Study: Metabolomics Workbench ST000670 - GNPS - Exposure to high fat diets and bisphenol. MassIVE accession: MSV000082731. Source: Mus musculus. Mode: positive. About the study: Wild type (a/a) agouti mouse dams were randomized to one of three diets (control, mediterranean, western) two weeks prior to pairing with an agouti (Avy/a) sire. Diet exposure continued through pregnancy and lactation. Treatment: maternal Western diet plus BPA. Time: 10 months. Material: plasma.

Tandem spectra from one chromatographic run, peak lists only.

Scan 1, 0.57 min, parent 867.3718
[
451.723 Th, 3
453.166 Th, 100
454.058 Th, 6
454.244 Th, 5
454.382 Th, 5
454.411 Th, 4
454.557 Th, 14
454.723 Th, 6
454.881 Th, 4
455.058 Th, 3
867.370 Th, 22
]

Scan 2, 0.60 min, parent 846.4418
[
119.086 Th, 15
135.081 Th, 5
281.139 Th, 11
295.118 Th, 3
397.202 Th, 3
415.211 Th, 100
432.238 Th, 47
846.442 Th, 26
]

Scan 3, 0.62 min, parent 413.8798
[
129.075 Th, 6
147.119 Th, 4
149.134 Th, 7
153.091 Th, 6
161.136 Th, 15
163.149 Th, 5
175.150 Th, 6
181.127 Th, 15
189.169 Th, 10
195.143 Th, 5
201.160 Th, 13
215.187 Th, 7
221.159 Th, 16
229.195 Th, 6
235.176 Th, 6
339.271 Th, 11
357.280 Th, 100
357.302 Th, 11
357.770 Th, 5
410.162 Th, 10
410.280 Th, 7
410.327 Th, 25
]

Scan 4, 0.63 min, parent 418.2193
[
118.074 Th, 2
119.085 Th, 16
120.089 Th, 19
121.091 Th, 3
135.082 Th, 4
136.083 Th, 3
282.140 Th, 2
296.129 Th, 3
415.211 Th, 11
416.215 Th, 100
418.215 Th, 10
]

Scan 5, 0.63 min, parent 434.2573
[
107.086 Th, 3
119.085 Th, 40
120.089 Th, 26
121.092 Th, 6
135.080 Th, 16
136.083 Th, 11
137.086 Th, 4
282.141 Th, 4
283.144 Th, 5
416.213 Th, 4
417.218 Th, 100
]

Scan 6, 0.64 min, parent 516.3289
[
102.128 Th, 11
454.170 Th, 100
516.332 Th, 11
]

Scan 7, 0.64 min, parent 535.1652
[
437.196 Th, 2
452.719 Th, 2
453.167 Th, 100
454.171 Th, 86
516.331 Th, 20
535.165 Th, 7
]

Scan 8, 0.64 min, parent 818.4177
[
119.084 Th, 18
135.080 Th, 4
147.064 Th, 2
281.142 Th, 4
295.117 Th, 4
387.187 Th, 18
397.199 Th, 3
404.209 Th, 7
415.209 Th, 79
432.236 Th, 46
437.193 Th, 5
453.167 Th, 100
454.169 Th, 39
516.332 Th, 10
535.151 Th, 2
535.176 Th, 5
535.337 Th, 8
818.414 Th, 20
]

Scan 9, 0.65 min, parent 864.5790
[
119.085 Th, 4
267.128 Th, 4
279.128 Th, 3
281.137 Th, 9
331.129 Th, 4
387.182 Th, 14
387.203 Th, 7
404.218 Th, 5
415.210 Th, 100
416.219 Th, 5
432.236 Th, 42
437.193 Th, 6
453.166 Th, 49
454.171 Th, 15
516.338 Th, 4
818.412 Th, 11
818.437 Th, 4
]

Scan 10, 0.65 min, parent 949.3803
[
387.182 Th, 2
415.210 Th, 13
416.211 Th, 2
432.238 Th, 8
437.193 Th, 4
453.166 Th, 100
454.170 Th, 4
475.147 Th, 3
535.169 Th, 26
818.427 Th, 4
867.373 Th, 5
889.356 Th, 6
949.375 Th, 21
]

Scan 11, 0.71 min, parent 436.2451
[
119.085 Th, 19
120.089 Th, 26
121.092 Th, 13
135.079 Th, 10
136.082 Th, 8
137.085 Th, 9
138.089 Th, 3
149.073 Th, 3
197.080 Th, 9
229.004 Th, 2
230.005 Th, 4
280.122 Th, 3
282.142 Th, 4
283.143 Th, 3
284.146 Th, 7
285.152 Th, 3
401.222 Th, 6
419.224 Th, 100
419.314 Th, 5
]

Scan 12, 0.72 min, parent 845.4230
[
119.086 Th, 13
135.079 Th, 5
281.138 Th, 7
397.208 Th, 2
413.194 Th, 2
414.199 Th, 3
415.210 Th, 100
416.215 Th, 10
419.224 Th, 6
430.227 Th, 3
431.219 Th, 6
432.238 Th, 42
433.238 Th, 4
437.193 Th, 4
453.166 Th, 11
845.429 Th, 5
]
